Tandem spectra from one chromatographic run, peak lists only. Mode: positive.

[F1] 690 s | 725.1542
mz,intensity
706.4793,100
706.1459,80
706.8144,54
725.1570,47
707.1478,25
707.4792,5
685.4324,2

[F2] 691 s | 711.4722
mz,intensity
707.8163,100
708.1514,50
711.4756,40
707.4819,28
686.7968,24
687.4674,20
707.1519,19
687.1356,19
708.4888,16
365.1342,9
366.1370,7
687.8020,7
706.8168,6
700.4783,4
679.4790,4
409.2679,4
563.3736,4
621.4127,4
367.1417,3
708.8256,3
389.2478,3
539.2714,3
87.0456,3
708.5649,3
680.4531,3
532.3375,2
175.1365,2
525.3549,2
99.0806,2

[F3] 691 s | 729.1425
mz,intensity
706.4808,100
706.1451,76
706.8137,71
707.1479,31
725.8268,18
725.4900,16
707.4796,12
726.1594,11
707.8194,5
726.4961,5
725.5844,4
726.8311,3
726.5839,2

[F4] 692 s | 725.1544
mz,intensity
706.4805,100
706.1443,96
706.8144,57
725.1553,53
707.1476,21
707.4813,6
707.8290,2

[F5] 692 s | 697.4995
mz,intensity
438.2855,100
409.2645,83
467.3067,72
447.2906,68
525.3472,58
496.3274,57
380.2434,52
467.8055,50
117.0908,49
389.2501,47
438.7856,43
409.7668,42
496.8279,39
351.2214,37
525.8491,32
175.1319,30
505.3321,25
380.7462,24
554.3687,23
583.3898,22
679.4623,22
157.1025,21
563.3754,21
554.8721,20
186.1233,19
603.4094,18
233.1743,18
313.1984,18
331.2088,18
466.3009,17
157.1199,17
468.3054,16
612.9086,16
322.2039,16
400.2595,15
371.2384,15

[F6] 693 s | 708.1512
mz,intensity
706.4802,100
706.1455,85

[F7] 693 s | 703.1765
mz,intensity
467.3064,100
438.2859,90
409.2652,79
447.2913,78
679.4554,72
496.3264,67
505.3314,60
525.3469,56
389.2509,54
621.4182,52
380.2433,51
438.7871,50
496.8299,49
467.8068,47
563.3718,40
117.0908,38
409.7677,35
554.3706,34
351.2229,34
525.8486,31
554.8687,30
680.4613,29
186.1229,28
371.2402,27
380.7439,27
175.1321,24
583.3885,24
157.1029,23
583.8881,22
313.1962,22
622.4214,20
331.2076,20

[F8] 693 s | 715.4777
mz,intensity
715.4759,100
712.1334,11
711.8102,9
438.2889,8
700.1390,7
700.8107,6
712.4733,6
700.4707,6
496.3287,5
467.3041,5
117.0909,5
437.2805,5
563.3707,4
495.8212,4
496.8236,4
679.4557,4
525.3526,4
467.8088,4
389.2437,4
466.2934,4
81.0312,4
175.1319,3
448.2851,3
621.3874,3
699.4730,3
452.7810,3
313.1998,3
99.0782,3
394.2440,3
371.2392,3
342.2126,3
526.3505,3
206.1412,3
677.4338,3
237.1083,3
712.8043,3

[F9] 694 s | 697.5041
mz,intensity
409.2655,100
467.3059,92
496.3275,86
438.2851,86
380.2435,73
447.2924,72
467.8112,54
525.3491,50
438.7899,48
409.7665,44
117.0912,42
389.2494,41
496.8296,40
351.2247,36
525.8532,36
186.1226,35
175.1326,33
505.3330,32
554.3701,31
679.4586,28
583.3895,28
157.1030,28
621.4142,27
371.2406,27
313.1971,26
563.3734,24
380.7461,24
554.8749,22
429.2781,21
612.4125,20
342.2185,20
448.2907,19
439.2918,18
233.1735,18
331.2110,16
390.2572,15

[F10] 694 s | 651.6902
mz,intensity
337.1041,100
651.6911,66
338.1083,22
649.4439,18
649.5337,16
648.4468,10
649.3007,6
365.1357,5
648.1113,5
90.9780,5
123.0404,4

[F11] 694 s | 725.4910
mz,intensity
725.4906,100
706.4803,84
706.1458,79
706.8137,46
707.1498,21
707.4844,6
409.2667,3
496.3245,2

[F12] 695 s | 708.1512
mz,intensity
706.4806,100
706.1461,86

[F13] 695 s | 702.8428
mz,intensity
467.3077,100
438.2863,89
496.3287,80
409.2653,78
447.2921,72
679.4609,69
389.2519,61
380.2448,60
438.7886,53
525.3494,53
467.8088,51
505.3326,50
621.4168,48
409.7670,44
554.3715,43
117.0909,43
496.8296,42
525.8503,39
563.3731,38
351.2249,37
175.1323,37
313.1988,35
554.8729,34
380.7483,32
186.1235,31
680.4584,28
583.3894,27
371.2382,24
612.4109,23
448.2961,22
331.2077,22
583.8956,22
468.3091,21
622.4179,20
342.2205,19

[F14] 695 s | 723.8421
mz,intensity
706.4800,100
706.1452,86
706.8155,51
707.1476,15
707.4832,9
389.2532,8
720.8257,6
496.3284,5
409.2667,5
467.8044,4
721.4867,4
447.2937,4
380.2416,4
525.3484,4
387.2305,4
554.8721,4
583.3905,3
505.3429,3
379.2341,3
495.8302,3
313.1989,3
679.4550,3
553.3597,3
524.3421,3
525.8353,3
706.6138,3
721.1523,3
496.8195,2

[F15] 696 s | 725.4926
mz,intensity
725.4930,100
706.4788,53
706.1451,50
706.8154,30
707.1477,12
707.4812,4
467.3073,2
438.2804,1
679.4548,1
496.3318,1
380.2416,1
621.4214,1
447.2933,1
525.3461,1
117.0905,1

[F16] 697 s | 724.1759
mz,intensity
706.1453,100
706.4803,75
706.8159,53
707.1479,14
496.3303,6
409.2636,5
447.2916,5
467.3081,5
389.2495,4
525.3480,4
679.4612,3
438.2873,3
554.3751,3
467.8017,3
505.3359,3
380.2456,3
707.4762,3
621.4141,2
313.1973,2
720.8107,2
438.7889,2
526.3550,2
445.2696,2

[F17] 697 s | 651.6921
mz,intensity
337.1046,100
651.6884,60
338.1085,15
649.4265,9
339.1121,7
648.7710,6
554.3682,5
649.5289,5
123.0407,5
648.4260,5
263.1248,4
237.1089,4
351.2306,4
525.8474,3

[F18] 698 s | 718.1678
mz,intensity
715.8122,100
716.1450,93
715.4771,87
716.4816,41
467.3052,14
525.3487,13
496.3280,12
389.2480,11
409.2672,10
679.4572,10
505.3361,10
438.7866,9
117.0898,8
700.4769,8
380.2419,8
438.2840,7
467.8045,7
447.2896,7
554.8748,6
466.2978,6
525.8533,6
387.2358,6
524.3406,6
621.4259,6
496.8261,6
157.1240,5
408.2585,5
503.3039,5
524.8463,5
715.6066,5
379.2328,5
437.2782,5
700.8107,5
716.0173,4
351.2264,4
409.7738,4

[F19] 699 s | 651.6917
mz,intensity
337.1026,100
651.6910,78
338.1076,17
649.4453,17
649.5302,10
649.3892,7
216.9221,6
496.3280,6
467.3134,6
337.0624,5
339.1159,5
648.7880,5
162.9976,5
649.1187,5

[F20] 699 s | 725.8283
mz,intensity
725.8284,100
706.4821,17
706.1484,14
706.8169,8
707.1482,3
409.2653,2
467.3095,1
438.2863,1
554.3693,1
707.4835,1
389.2487,1
447.2950,1
505.3363,1
563.3696,1
496.3271,1
679.4576,1
621.4140,1
525.3481,1
495.3210,1
438.7883,1
467.8095,1
525.8473,1
186.1239,1
496.8291,1
409.7686,1

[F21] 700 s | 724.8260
mz,intensity
724.8231,100
706.1478,69
706.4810,68
706.8144,39
707.1494,14
467.3069,11
438.2879,9
409.2664,9
621.4145,7
505.3315,7
496.3275,7
554.3655,6
563.3713,6
679.4586,6
117.0914,6
447.2886,5
351.2244,5
175.1333,5
389.2490,5
467.8115,5
525.3502,5
409.7704,5
707.4853,5
331.2092,4
438.7926,4
554.8679,4
371.2404,4
525.8529,4
342.2184,4
496.8301,4
233.1748,4
641.4280,3

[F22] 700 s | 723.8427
mz,intensity
706.1448,100
706.4800,89
706.8179,39
496.3259,39
438.2845,36
447.2889,34
409.2646,29
467.3063,29
679.4561,23
380.2430,18
707.1478,17
186.1228,16
389.2480,16
525.3437,15
554.3688,15
467.8085,14
621.4240,14
563.3793,14
583.3948,13
409.7639,13
438.7852,12
525.8488,12
505.3360,12
157.1221,12
197.1149,12
380.7446,11
117.0914,11
503.3191,8
387.2355,8
351.2249,8

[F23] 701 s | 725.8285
mz,intensity
725.8279,100
706.4789,8
706.1456,7
706.8124,5
707.1500,2
438.2870,1
496.3280,1
409.2654,1
447.2946,1
467.3075,1
438.7866,1
707.4859,1
409.7673,1
389.2487,1
505.3348,1
679.4586,1
621.4175,1
380.2438,1
554.3701,1
467.8101,1
583.3898,1
525.3469,1
563.3732,1
554.8720,1
175.1334,1
680.4682,1
525.8507,1
331.2060,1

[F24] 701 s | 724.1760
mz,intensity
706.1461,100
706.4797,82
438.2858,44
706.8188,44
467.3061,38
496.3274,36
447.2928,31
409.2665,29
679.4592,28
380.2440,26
505.3337,26
389.2499,24
525.3491,23
554.3696,22
351.2239,21
175.1311,20
186.1237,20
117.0920,20
563.3710,19
467.8093,19
621.4136,14
380.7461,14
496.8332,14
707.1506,14
233.1745,12
409.7676,12
438.7826,12
313.1987,12
583.3917,12
583.8877,11

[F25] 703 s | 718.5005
mz,intensity
438.2862,100
715.4789,82
716.1475,72
467.3073,71
715.8132,66
496.3283,63
409.2647,59
447.2926,56
438.7919,53
525.3494,52
380.2469,51
389.2478,42
505.3289,36
525.8525,33
467.8079,32
621.4115,32
117.0907,31
409.7644,29
175.1328,29
716.4800,29
313.1989,27
583.3875,26
371.2393,25
554.3771,25
563.3708,22
679.4592,21
496.8329,20
448.2943,18
351.2182,18
233.1746,17
157.1016,16
215.1438,16
342.2222,15
380.7419,14
468.3073,14
331.2086,14

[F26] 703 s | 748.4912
mz,intensity
725.8262,100
725.4933,79
726.1635,59
726.4980,32
726.8307,14
706.4816,8
725.1611,6
744.8376,6
724.8199,6
706.1432,6
745.1711,4
745.5077,4
727.1616,3
706.8186,2
158.9632,2

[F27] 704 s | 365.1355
mz,intensity
365.1346,100
158.9645,9
162.9955,6
243.1006,5
307.1522,5
226.9509,5
123.0412,3
363.2115,3
170.9613,3
179.0635,3
293.1360,3
90.9781,3
363.1643,3
121.0622,3

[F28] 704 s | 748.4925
mz,intensity
725.8273,100
725.4943,91
726.1630,69
726.4982,31
726.8339,10
744.8428,7
706.4805,7
745.1716,6
727.1671,4
706.8153,4
745.5020,4
725.1569,3
724.8229,2
706.1545,2
727.4996,2

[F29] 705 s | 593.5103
mz,intensity
593.5111,100
226.9503,2
337.0977,2
90.9773,1
277.1386,1
162.9986,1
591.4937,1
279.1146,1
123.0392,1
591.3409,1
233.0769,1

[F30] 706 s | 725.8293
mz,intensity
725.8297,100
706.4815,1
496.3281,1
706.1482,1
467.3077,1
438.2866,1
525.3497,1
409.2673,1
447.2929,1
706.8165,1
621.4183,1
679.4593,1
389.2502,1
380.2445,1
554.3716,1
525.8537,1
467.8102,1
583.3922,1
505.3345,1
496.8297,1
438.7873,1

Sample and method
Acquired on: maXis
Material: swab
Title: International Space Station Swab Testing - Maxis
